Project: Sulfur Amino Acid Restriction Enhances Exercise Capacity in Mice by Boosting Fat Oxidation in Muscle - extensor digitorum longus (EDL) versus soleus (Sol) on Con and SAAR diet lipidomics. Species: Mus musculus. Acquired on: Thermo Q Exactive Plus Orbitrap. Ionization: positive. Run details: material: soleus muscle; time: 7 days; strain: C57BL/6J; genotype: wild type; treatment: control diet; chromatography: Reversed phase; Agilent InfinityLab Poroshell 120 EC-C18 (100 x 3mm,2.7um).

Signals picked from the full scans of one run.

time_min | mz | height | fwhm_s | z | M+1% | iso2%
13.20 | 805.277 | 2.4e5 | 10 | 1 | 47 | -
13.22 | 384.325 | 1.0e6 | 12 | 1 | 25 | -
13.22 | 723.578 | 6.4e5 | 12 | 1 | 55 | -
13.22 | 830.732 | 6.4e5 | 12 | 1 | 55 | -
13.22 | 386.340 | 5.0e5 | 12 | 1 | 34 | -
13.22 | 744.696 | 4.5e5 | 12 | - | - | -
13.22 | 851.590 | 4.1e5 | 15 | 1 | 50 | -
13.22 | 816.716 | 3.1e5 | 12 | - | - | -
13.22 | 517.388 | 2.8e5 | 11 | - | - | -
13.22 | 686.197 | 2.5e5 | 11 | 1 | 50 | -
13.24 | 411.382 | 6.2e5 | 10 | 1 | 24 | -
13.24 | 507.403 | 2.6e5 | 7 | - | - | -
13.24 | 790.703 | 2.5e5 | 11 | - | - | -
13.27 | 786.744 | 2.2e6 | 12 | 1 | 61 | 18
13.27 | 553.389 | 1.6e6 | 10 | 1 | 38 | 6
13.27 | 767.675 | 8.8e5 | 12 | 1 | 50 | 18
13.27 | 781.691 | 8.2e5 | 12 | 1 | 46 | 13
13.27 | 630.511 | 5.7e5 | 10 | 1 | 45 | -
13.27 | 383.351 | 4.1e5 | 10 | 1 | 41 | -
13.27 | 716.664 | 3.7e5 | 12 | 1 | 48 | -
13.27 | 638.607 | 2.8e5 | 10 | 1 | 41 | -
13.27 | 508.508 | 2.8e5 | 8 | - | - | -
13.27 | 491.481 | 2.5e5 | 14 | - | - | -
13.27 | 795.707 | 2.5e5 | 10 | - | - | -
13.29 | 447.346 | 1.6e6 | 22 | 1 | 26 | -
13.29 | 618.511 | 8.3e5 | 10 | 1 | 40 | -
13.29 | 838.555 | 5.2e5 | 19 | - | - | -
13.29 | 578.374 | 3.7e5 | 8 | - | - | -
13.29 | 894.599 | 3.7e5 | 10 | 1 | 60 | -
13.29 | 632.527 | 3.4e5 | 8 | 1 | 30 | -
13.29 | 951.683 | 3.3e5 | 7 | 1 | 49 | -
13.29 | 576.464 | 3.2e5 | 10 | - | - | -
13.29 | 589.460 | 3.2e5 | 10 | - | - | -
13.31 | 867.584 | 1.1e6 | 8 | 1 | 57 | 15
13.31 | 420.276 | 7.5e5 | 7 | - | - | -
13.31 | 850.557 | 5.0e5 | 10 | 1 | 36 | -
13.31 | 480.440 | 4.6e5 | 8 | 1 | 30 | -
13.31 | 360.322 | 2.5e5 | 14 | - | - | -
13.34 | 679.448 | 1.9e6 | 10 | 1 | 49 | 11
13.34 | 834.599 | 1.1e6 | 7 | 1 | 47 | 14
13.34 | 900.549 | 7.8e5 | 8 | 1 | 64 | -
13.34 | 704.626 | 7.0e5 | 14 | - | - | -
13.34 | 766.534 | 4.6e5 | 11 | 1 | 58 | -
13.34 | 814.557 | 4.6e5 | 13 | 1 | 59 | -
13.34 | 609.591 | 4.0e5 | 7 | 1 | 44 | -
13.36 | 802.534 | 2.0e6 | 18 | 1 | 50 | -
13.36 | 814.534 | 1.1e6 | 7 | 1 | 45 | -
13.36 | 784.487 | 8.7e5 | 8 | 1 | 46 | -
13.36 | 381.335 | 3.6e5 | 7 | - | - | -
13.36 | 810.600 | 2.8e5 | 7 | 1 | 41 | -
13.36 | 987.618 | 2.4e5 | 12 | 1 | 58 | -
13.38 | 876.548 | 9.3e5 | 8 | 1 | 53 | -
13.38 | 866.588 | 5.2e5 | 8 | - | - | -
13.38 | 829.797 | 3.9e5 | 14 | - | - | -
13.38 | 812.557 | 2.9e5 | 8 | - | - | -
13.38 | 533.383 | 2.6e5 | 7 | - | - | -
13.41 | 729.589 | 2.3e6 | 13 | 1 | 47 | 12
13.41 | 714.505 | 1.4e6 | 14 | 1 | 44 | 14
13.43 | 768.552 | 2.1e6 | 13 | 1 | 49 | 11
13.43 | 738.505 | 1.1e6 | 13 | 1 | 54 | 19
13.43 | 868.524 | 6.0e5 | 11 | 1 | 56 | 13
13.45 | 888.621 | 8.0e5 | 13 | 1 | 53 | -
13.45 | 764.556 | 6.4e5 | 13 | 1 | 43 | -
13.45 | 519.512 | 6.3e5 | 14 | 1 | 34 | -
13.45 | 831.339 | 6.0e5 | 11 | 1 | 52 | 21
13.45 | 829.811 | 5.9e5 | 7 | 1 | 54 | -
13.45 | 842.062 | 2.7e5 | 8 | 2 | 109 | -
13.48 | 608.596 | 6.0e5 | 17 | 1 | 32 | -
13.50 | 491.408 | 9.6e5 | 11 | 1 | 31 | -
13.50 | 524.372 | 5.0e5 | 13 | 1 | 30 | -
13.50 | 831.325 | 4.0e5 | 8 | - | - | -
13.52 | 647.421 | 1.8e6 | 10 | 1 | 39 | 7
13.55 | 538.555 | 2.2e6 | 11 | 1 | 38 | 8
13.55 | 521.528 | 1.7e6 | 11 | 1 | 35 | 10
13.55 | 416.387 | 5.3e5 | 13 | 1 | 26 | -
13.55 | 664.490 | 4.5e5 | 8 | - | - | -
13.55 | 733.180 | 3.9e5 | 14 | 1 | 48 | -
13.55 | 564.428 | 3.4e5 | 13 | 1 | 37 | -
13.55 | 824.541 | 3.1e5 | 7 | 1 | 35 | -
13.55 | 591.570 | 2.7e5 | 17 | 1 | 58 | -
13.55 | 368.351 | 2.5e5 | 11 | - | - | -
13.55 | 779.663 | 2.4e5 | 7 | - | - | -
13.57 | 790.557 | 1.1e6 | 13 | 1 | 49 | -
13.57 | 649.400 | 4.9e5 | 10 | 1 | 49 | -
13.57 | 489.440 | 4.7e5 | 11 | 1 | 35 | -
13.57 | 790.605 | 4.6e5 | 10 | 1 | 49 | -
13.57 | 733.189 | 4.0e5 | 13 | 1 | 47 | -
13.57 | 731.925 | 3.8e5 | 10 | 1 | 41 | -
13.59 | 836.520 | 2.1e6 | 10 | 1 | 54 | 18
13.59 | 700.571 | 4.7e5 | 8 | - | - | -
13.59 | 446.370 | 3.5e5 | 15 | - | - | -
13.59 | 265.252 | 2.5e5 | 14 | - | - | -
13.61 | 800.722 | 8.4e5 | 14 | 1 | 47 | -
13.61 | 750.505 | 6.7e5 | 8 | 1 | 38 | -
13.61 | 840.548 | 6.5e5 | 8 | 1 | 59 | -
13.61 | 412.317 | 6.0e5 | 13 | - | - | -
13.61 | 747.679 | 3.7e5 | 11 | - | - | -
13.61 | 787.747 | 3.5e5 | 13 | - | - | -
13.61 | 342.336 | 3.2e5 | 8 | 1 | 24 | -
13.64 | 707.605 | 1.9e6 | 13 | - | - | -
13.64 | 770.509 | 7.6e5 | 11 | 1 | 51 | -
13.64 | 720.496 | 6.6e5 | 10 | 1 | 47 | -
13.64 | 642.316 | 4.2e5 | 10 | - | - | -
13.64 | 423.361 | 3.9e5 | 14 | 1 | 41 | -
13.64 | 537.914 | 3.6e5 | 14 | - | - | -
13.64 | 731.916 | 3.1e5 | 11 | - | - | -
13.66 | 654.257 | 1.7e6 | 7 | 1 | 26 | -
13.66 | 788.722 | 1.4e6 | 14 | 1 | 57 | -
13.66 | 445.366 | 1.2e6 | 17 | - | - | -
13.66 | 699.638 | 1.1e6 | 8 | 1 | 36 | -
13.66 | 413.265 | 7.9e5 | 8 | 1 | 27 | -
13.66 | 553.389 | 4.7e5 | 10 | 1 | 34 | -
13.66 | 816.551 | 4.6e5 | 10 | - | - | -
13.66 | 725.607 | 3.2e5 | 11 | - | - | -
13.66 | 360.322 | 3.1e5 | 10 | - | - | -
13.66 | 783.671 | 2.9e5 | 10 | - | - | -
13.66 | 730.655 | 2.8e5 | 13 | - | - | -
13.66 | 427.392 | 2.6e5 | 15 | - | - | -
13.66 | 659.598 | 2.6e5 | 14 | - | - | -
13.66 | 840.571 | 2.5e5 | 8 | - | - | -
13.68 | 822.599 | 1.4e6 | 8 | 1 | 57 | 17
13.68 | 649.302 | 1.1e6 | 7 | 1 | 28 | -
13.68 | 759.670 | 1.0e6 | 13 | 1 | 44 | 15
13.68 | 790.572 | 6.7e5 | 10 | 1 | 66 | -
13.68 | 647.502 | 5.7e5 | 10 | 1 | 48 | -
13.68 | 762.599 | 5.1e5 | 7 | 1 | 40 | -
13.68 | 665.596 | 4.8e5 | 38 | - | - | -
13.68 | 747.599 | 3.9e5 | 7 | 1 | 38 | -
13.68 | 663.453 | 3.0e5 | 14 | 1 | 41 | -
13.68 | 766.573 | 3.0e5 | 8 | - | - | -
13.68 | 516.425 | 3.0e5 | 7 | - | - | -
13.68 | 411.361 | 3.0e5 | 10 | - | - | -
13.68 | 359.203 | 2.8e5 | 10 | - | - | -
13.68 | 430.375 | 2.8e5 | 14 | - | - | -
13.68 | 413.376 | 2.7e5 | 14 | - | - | -
13.68 | 490.388 | 2.6e5 | 10 | - | - | -
13.68 | 692.333 | 2.5e5 | 7 | - | - | -
13.71 | 713.654 | 6.8e5 | 7 | 1 | 48 | -
13.71 | 691.313 | 6.6e5 | 8 | - | - | -
13.71 | 423.418 | 5.7e5 | 8 | 1 | 40 | -
13.71 | 742.572 | 5.3e5 | 8 | - | - | -
13.71 | 844.582 | 3.3e5 | 7 | 1 | 49 | -
13.71 | 427.377 | 2.6e5 | 7 | - | - | -
13.73 | 694.458 | 2.2e6 | 7 | 1 | 45 | 10
13.75 | 690.505 | 1.3e6 | 8 | 1 | 40 | -
13.75 | 690.541 | 4.3e5 | 10 | - | - | -
13.78 | 963.903 | 1.8e6 | 21 | 1 | 69 | 24
13.80 | 807.307 | 2.1e6 | 8 | 1 | 51 | -
13.80 | 844.525 | 6.2e5 | 18 | 1 | 63 | -
13.80 | 806.310 | 4.3e5 | 10 | - | - | -
13.80 | 808.769 | 3.3e5 | 12 | - | - | -
13.82 | 817.556 | 5.7e5 | 14 | 2 | 96 | -
13.82 | 759.232 | 4.9e5 | 10 | - | - | -
13.82 | 879.657 | 4.5e5 | 14 | 1 | 56 | -
13.85 | 805.838 | 2.0e6 | 14 | 1 | 57 | 19
13.85 | 807.290 | 1.2e6 | 14 | 1 | 49 | -
13.87 | 776.523 | 6.0e5 | 14 | 1 | 66 | -
13.87 | 757.902 | 5.9e5 | 12 | 1 | 45 | -
13.87 | 692.557 | 5.2e5 | 12 | - | - | -
13.87 | 776.557 | 3.1e5 | 14 | - | - | -
13.89 | 838.536 | 1.1e6 | 12 | 1 | 47 | -
13.89 | 764.555 | 7.0e5 | 12 | 1 | 44 | -
13.89 | 759.244 | 2.6e5 | 8 | 1 | 34 | -
13.92 | 781.870 | 4.0e5 | 8 | - | - | -
13.92 | 794.059 | 3.0e5 | 12 | - | - | -
13.94 | 814.570 | 1.3e6 | 11 | 1 | 65 | -
13.94 | 830.554 | 1.1e6 | 12 | - | - | -
13.94 | 742.571 | 3.4e5 | 10 | 1 | 50 | -
13.94 | 778.572 | 3.0e5 | 14 | 1 | 66 | -
13.94 | 402.335 | 2.5e5 | 8 | - | - | -
13.96 | 766.573 | 1.0e6 | 10 | 1 | 48 | -
13.96 | 864.620 | 8.2e5 | 10 | 1 | 68 | 77
13.96 | 384.325 | 7.3e5 | 15 | 1 | 27 | -
13.96 | 791.540 | 6.6e5 | 10 | - | - | -
13.96 | 816.588 | 4.9e5 | 7 | 1 | 71 | -
13.96 | 693.685 | 4.8e5 | 12 | 1 | 63 | -
13.96 | 816.618 | 3.4e5 | 12 | - | - | -
13.96 | 906.598 | 3.2e5 | 6 | - | - | -
13.96 | 840.617 | 3.1e5 | 10 | - | - | -
13.96 | 907.603 | 3.1e5 | 8 | - | - | -
13.96 | 538.555 | 3.0e5 | 11 | 1 | 25 | -
13.96 | 521.528 | 2.5e5 | 7 | - | - | -
13.98 | 792.553 | 1.6e6 | 8 | 1 | 49 | -
13.98 | 369.350 | 1.0e6 | 8 | 1 | 30 | -
13.98 | 445.366 | 4.6e5 | 14 | 1 | 40 | -
13.98 | 437.434 | 3.5e5 | 26 | - | - | -
13.98 | 707.605 | 3.5e5 | 7 | 1 | 61 | -
14.01 | 814.536 | 2.1e6 | 11 | 1 | 50 | 13
14.01 | 447.346 | 6.3e5 | 12 | - | - | -
14.01 | 890.636 | 5.5e5 | 11 | 1 | 40 | -
14.01 | 833.350 | 4.6e5 | 7 | 1 | 54 | -
14.01 | 383.329 | 4.0e5 | 8 | - | - | -
14.01 | 870.537 | 2.8e5 | 8 | 1 | 50 | -
14.03 | 744.552 | 3.8e5 | 10 | 1 | 56 | -
14.03 | 809.313 | 3.7e5 | 17 | 1 | 50 | -
14.03 | 785.282 | 2.5e5 | 15 | 1 | 48 | -
14.03 | 696.648 | 2.5e5 | 8 | - | - | -
14.05 | 765.192 | 2.8e5 | 11 | 1 | 46 | -
14.08 | 716.556 | 7.2e5 | 15 | 1 | 46 | -
14.08 | 783.887 | 2.5e5 | 12 | - | - | -
